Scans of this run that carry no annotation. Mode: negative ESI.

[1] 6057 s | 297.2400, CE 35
279.302/34 253.263/88 251.268/100 183.007/10

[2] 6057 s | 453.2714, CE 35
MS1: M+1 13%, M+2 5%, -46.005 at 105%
435.331/11 423.390/8 407.360/100 406.461/10 391.457/9

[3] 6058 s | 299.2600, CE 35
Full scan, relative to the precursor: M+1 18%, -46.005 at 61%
281.282/100 280.268/21 279.257/4 255.280/15 254.292/50 253.285/54 252.303/67 251.152/6

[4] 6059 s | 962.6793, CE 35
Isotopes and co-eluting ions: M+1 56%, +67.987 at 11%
945.925/19 945.142/100 931.658/26 919.798/20 905.072/36 899.062/18 862.940/34 859.705/18 839.625/53 801.197/30 800.378/37 799.563/38 798.464/33 783.447/23 782.640/25 781.924/17 780.961/31 770.087/19 711.906/61 657.690/35 637.606/97 636.502/43

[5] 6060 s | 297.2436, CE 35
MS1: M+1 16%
279.261/42 253.293/100 182.970/11

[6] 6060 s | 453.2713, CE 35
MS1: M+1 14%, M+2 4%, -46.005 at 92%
435.398/30 434.493/10 423.249/7 417.438/4 407.479/100 406.660/13 391.420/15 384.367/4

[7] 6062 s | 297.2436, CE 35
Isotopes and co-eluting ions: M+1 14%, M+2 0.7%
279.321/21 253.247/46 251.265/100 183.047/5

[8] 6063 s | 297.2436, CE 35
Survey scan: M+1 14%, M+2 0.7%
281.269/54 280.270/17 263.296/10 253.303/49 252.308/100 227.154/5

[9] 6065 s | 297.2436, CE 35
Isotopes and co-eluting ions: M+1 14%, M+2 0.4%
280.274/16 263.264/4 254.313/38 253.245/32 252.195/100

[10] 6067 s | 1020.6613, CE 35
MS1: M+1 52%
1002.593/100 984.701/14 678.604/18 452.380/5 339.241/5

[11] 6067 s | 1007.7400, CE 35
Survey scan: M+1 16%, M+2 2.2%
989.583/100 987.277/10 973.893/16 971.785/9 971.086/11 969.615/53 963.755/16 953.694/17 916.252/9 845.898/8 835.634/5 745.571/7 744.495/16 737.588/8 721.670/16 701.503/10 665.768/17 664.534/9 595.613/8 423.450/15 422.438/11 338.387/6

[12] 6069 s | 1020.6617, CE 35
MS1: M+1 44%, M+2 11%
1002.609/100 984.709/14 776.441/5 678.565/21 339.328/4

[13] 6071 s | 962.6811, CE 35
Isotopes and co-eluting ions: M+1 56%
944.881/26 944.210/53 921.312/16 917.724/6 902.101/7 800.648/30 799.436/100 798.394/42 797.347/25 781.721/28 780.937/24 780.026/14 763.940/12 684.224/6 637.763/87 636.695/64 635.599/67 602.105/6 464.672/11 453.894/7 434.854/7 395.262/6

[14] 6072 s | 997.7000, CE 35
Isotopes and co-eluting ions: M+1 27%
961.776/5 960.656/56 959.726/29 958.632/100

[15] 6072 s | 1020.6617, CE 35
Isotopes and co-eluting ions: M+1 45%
1002.671/100 1002.046/6 984.647/15 776.459/4 678.599/21 452.344/4

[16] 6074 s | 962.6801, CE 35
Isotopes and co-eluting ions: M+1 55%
943.970/20 916.650/18 901.824/18 832.156/31 803.561/12 799.671/100 798.451/49 796.576/8 781.503/61 779.574/31 679.424/13 637.584/19 636.655/47 635.910/8 634.682/23 620.271/18 553.206/16 534.481/28 447.506/14 394.768/21 356.896/18 354.381/47

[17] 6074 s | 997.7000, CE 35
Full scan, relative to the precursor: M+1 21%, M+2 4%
961.698/10 960.640/58 959.616/44 958.656/100

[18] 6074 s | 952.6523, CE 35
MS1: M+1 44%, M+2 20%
916.655/100

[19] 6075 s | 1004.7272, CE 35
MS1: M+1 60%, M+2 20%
972.891/15 968.570/100 806.615/20 800.621/14 731.197/11 647.397/18 363.677/6

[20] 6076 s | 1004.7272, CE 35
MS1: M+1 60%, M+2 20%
988.801/18 986.391/9 970.637/96 969.573/18 968.473/100 947.705/8 947.027/5 945.998/7 916.729/6 868.009/5 808.644/4 806.613/7 629.478/4 541.135/4

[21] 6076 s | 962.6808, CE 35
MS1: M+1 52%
946.338/23 943.984/100 923.867/29 914.959/30 902.160/29 900.310/35 894.820/35 880.044/29 875.957/62 874.954/50 858.896/43 799.671/71 798.687/69 797.657/34 781.819/32 780.923/92 683.942/22 637.847/28 635.616/59 624.956/24 540.543/24 353.407/36

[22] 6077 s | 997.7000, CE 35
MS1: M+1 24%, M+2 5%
961.715/7 960.685/52 959.791/36 958.673/100

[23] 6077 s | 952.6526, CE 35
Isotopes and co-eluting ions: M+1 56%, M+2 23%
916.586/100

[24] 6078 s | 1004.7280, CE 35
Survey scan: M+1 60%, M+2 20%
988.044/13 985.974/34 970.636/64 969.667/38 968.701/100 844.104/5 742.572/5 644.744/4 411.275/5 397.390/4 365.391/7

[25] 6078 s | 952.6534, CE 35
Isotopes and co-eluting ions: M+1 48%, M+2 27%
916.569/100 754.593/4

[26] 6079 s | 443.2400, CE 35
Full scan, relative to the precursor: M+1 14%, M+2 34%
425.472/24 424.505/13 415.381/12 407.371/24 406.310/4 389.430/30 388.460/17 387.398/100 385.161/4 355.314/5 353.334/18 337.249/7 335.341/8 179.061/5 150.838/6

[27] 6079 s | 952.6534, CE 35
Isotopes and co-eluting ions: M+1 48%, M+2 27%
917.658/48 916.596/100

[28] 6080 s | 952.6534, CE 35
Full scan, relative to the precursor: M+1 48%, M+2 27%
918.622/30 917.593/100 916.612/69

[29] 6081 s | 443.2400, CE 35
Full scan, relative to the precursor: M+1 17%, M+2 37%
425.394/17 424.682/13 412.175/5 409.417/7 407.323/31 400.374/4 389.403/25 387.402/100 385.408/5 382.707/9 378.220/5 368.329/5 355.127/14 353.312/39 337.208/8 335.374/10 333.242/6 277.302/7

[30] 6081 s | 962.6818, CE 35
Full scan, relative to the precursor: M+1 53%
946.058/26 944.819/90 919.541/18 914.104/39 903.505/31 888.947/19 856.675/18 803.383/15 741.566/11 709.404/15 703.854/10 697.501/20 689.632/37 687.367/13 665.505/60 637.583/44 633.470/12 620.366/41 619.228/100 587.253/24 441.379/10 412.102/7

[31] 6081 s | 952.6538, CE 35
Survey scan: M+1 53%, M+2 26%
917.660/92 916.619/100 736.562/5

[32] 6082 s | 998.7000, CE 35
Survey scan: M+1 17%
962.768/4 961.602/23 960.639/20 959.605/100

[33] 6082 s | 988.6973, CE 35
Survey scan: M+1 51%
971.074/62 970.339/100 950.829/21 949.807/13 944.217/20 943.514/17 930.906/17 927.837/41 926.502/17 915.638/22 902.237/18 885.848/37 808.610/13 762.803/25 752.270/18 732.778/26 692.029/24 690.640/15 500.026/15 489.691/13 440.237/30 289.946/36

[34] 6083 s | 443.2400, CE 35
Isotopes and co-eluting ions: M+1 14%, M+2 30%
424.788/14 407.394/27 399.359/26 398.254/5 397.409/7 389.387/16 388.384/9 387.479/100 386.850/7 385.382/8 383.128/6 381.913/5 371.351/8 354.256/5 353.147/15 339.310/10 335.338/21 259.250/7 243.047/6 241.021/5 178.973/4 130.095/8

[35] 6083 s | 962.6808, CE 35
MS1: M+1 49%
945.793/66 931.051/59 929.248/29 928.191/42 904.804/46 903.153/41 892.001/46 875.684/30 874.344/41 798.919/27 782.953/34 774.399/41 759.770/27 636.908/100 635.734/23 630.738/53 619.364/83 616.671/32 605.967/65 557.760/96 451.440/49 328.389/58

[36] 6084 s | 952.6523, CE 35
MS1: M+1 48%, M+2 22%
917.568/100 916.540/79

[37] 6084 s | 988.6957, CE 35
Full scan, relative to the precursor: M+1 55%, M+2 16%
970.940/6 970.015/100 950.770/31 945.196/27 944.041/35 942.041/35 931.100/41 929.492/21 925.914/39 915.241/18 873.712/6 859.818/41 857.688/36 851.899/10 828.215/16 700.506/9 663.477/69 657.983/8 583.932/18 482.336/12 404.262/35 365.750/14

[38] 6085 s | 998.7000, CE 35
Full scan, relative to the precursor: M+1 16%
962.670/4 961.650/24 960.659/17 959.601/100

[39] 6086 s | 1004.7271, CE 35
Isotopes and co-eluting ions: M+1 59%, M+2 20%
986.138/31 969.769/100 969.072/34 902.022/7 775.508/5 705.980/6 633.679/17 615.284/5 541.081/8

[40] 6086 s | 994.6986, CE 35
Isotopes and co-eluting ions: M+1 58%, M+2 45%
958.614/100

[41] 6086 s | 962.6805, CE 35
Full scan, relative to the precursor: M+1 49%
945.721/55 944.901/22 929.094/16 928.330/11 920.307/10 919.272/28 916.554/9 906.047/15 877.837/27 813.979/13 783.524/6 781.647/18 777.914/11 724.629/15 693.600/6 639.602/7 638.003/59 619.328/100 557.334/17 512.016/14 501.501/12 491.523/12

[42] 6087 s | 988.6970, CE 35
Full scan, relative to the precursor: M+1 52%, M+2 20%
969.726/100 952.310/19 943.959/11 942.064/11 926.705/30 900.037/22 889.794/20 876.319/9 855.965/8 808.772/35 683.760/8 682.774/15 678.247/26 658.118/9 605.271/41 556.422/10 525.425/44 450.547/35

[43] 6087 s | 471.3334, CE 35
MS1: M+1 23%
455.410/19 454.336/5 453.456/100 452.486/20 427.371/10 426.300/8 415.462/4 411.235/4 407.489/5 391.103/5 353.367/44 261.225/20 243.027/9 227.172/21 193.003/16 187.204/5 175.041/21 156.956/14

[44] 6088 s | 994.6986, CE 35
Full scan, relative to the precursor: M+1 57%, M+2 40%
958.610/100

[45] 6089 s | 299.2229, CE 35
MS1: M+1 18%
281.209/10 252.273/11 227.205/100 88.942/43

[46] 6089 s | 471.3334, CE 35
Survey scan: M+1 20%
456.462/6 455.489/8 453.387/100 452.370/6 443.543/5 427.429/12 426.378/7 409.395/4 367.149/4 353.348/25 261.167/25 243.163/22 227.184/21 193.005/21 174.950/19 156.980/10

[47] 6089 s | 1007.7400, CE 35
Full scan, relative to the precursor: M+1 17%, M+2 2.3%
989.794/47 989.174/32 987.272/16 971.612/36 969.941/100 949.652/19 948.241/13 947.538/27 939.617/64 886.893/26 872.896/76 870.893/17 805.417/17 776.685/38 762.516/12 732.825/9 679.358/33 678.160/26 661.835/25 637.682/22 397.233/18 366.800/14

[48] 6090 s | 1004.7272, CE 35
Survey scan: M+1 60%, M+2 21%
987.502/15 985.997/14 969.557/100 968.662/10 966.221/9 935.734/5 926.007/8 919.033/8 917.504/6 890.062/6 845.485/8 814.248/8 807.713/10 789.059/11 750.628/18 748.668/8 744.216/8 743.436/7 739.803/7 639.876/7 559.152/5 329.203/5

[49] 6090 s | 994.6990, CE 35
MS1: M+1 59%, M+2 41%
958.606/100 796.607/4

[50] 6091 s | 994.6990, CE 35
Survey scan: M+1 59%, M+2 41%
960.686/11 959.652/100 958.780/30

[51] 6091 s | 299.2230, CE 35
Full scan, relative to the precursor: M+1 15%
281.194/5 254.253/22 253.197/8 252.247/8 227.207/100 88.870/47

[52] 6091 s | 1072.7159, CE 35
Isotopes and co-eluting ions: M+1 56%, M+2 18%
1057.860/38 1054.177/59 1028.984/48 1028.014/25 992.556/100 828.006/22 819.895/34 794.875/25 744.566/67 629.570/73 577.541/28

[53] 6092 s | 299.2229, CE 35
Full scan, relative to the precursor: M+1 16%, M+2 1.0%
255.269/8 254.297/23 253.237/7 252.242/7 227.203/100 88.917/41

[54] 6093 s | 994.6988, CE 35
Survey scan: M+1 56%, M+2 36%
959.702/26 958.659/100

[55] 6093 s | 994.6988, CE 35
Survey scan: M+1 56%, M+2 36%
960.597/28 959.637/100 958.743/61

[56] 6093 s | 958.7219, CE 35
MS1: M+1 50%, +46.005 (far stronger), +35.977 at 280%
796.545/90 778.674/47 778.032/5 676.653/5 658.639/4 634.635/100 616.704/5 598.775/4 586.750/5 462.468/4 353.331/36

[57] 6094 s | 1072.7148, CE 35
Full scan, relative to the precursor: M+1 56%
1055.252/20 1053.841/66 1042.220/27 1036.121/44 996.810/43 992.296/16 953.169/80 831.959/100 819.945/20 746.432/14 551.555/61 448.537/67

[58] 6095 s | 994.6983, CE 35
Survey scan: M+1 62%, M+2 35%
959.607/30 958.619/100

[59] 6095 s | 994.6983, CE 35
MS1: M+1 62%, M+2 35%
960.720/11 959.646/100 958.835/33

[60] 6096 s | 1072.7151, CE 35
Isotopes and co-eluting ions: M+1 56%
1056.035/76 1055.005/49 1028.237/26 1026.090/100 1012.790/12 820.939/93 745.739/31 605.870/39

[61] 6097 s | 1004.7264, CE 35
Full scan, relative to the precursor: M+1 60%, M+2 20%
987.509/71 968.391/100 930.860/33 631.505/41 363.444/16

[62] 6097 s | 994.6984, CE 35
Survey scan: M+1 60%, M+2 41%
959.705/23 958.667/100

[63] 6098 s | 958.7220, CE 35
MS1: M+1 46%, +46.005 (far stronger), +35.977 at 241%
796.583/88 778.571/55 634.637/100 616.809/5 462.525/5 353.433/29

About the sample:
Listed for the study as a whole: food metagenome, blank sample
Instrument: LTQ-FT (Thermo Fisher Scientific)
Sample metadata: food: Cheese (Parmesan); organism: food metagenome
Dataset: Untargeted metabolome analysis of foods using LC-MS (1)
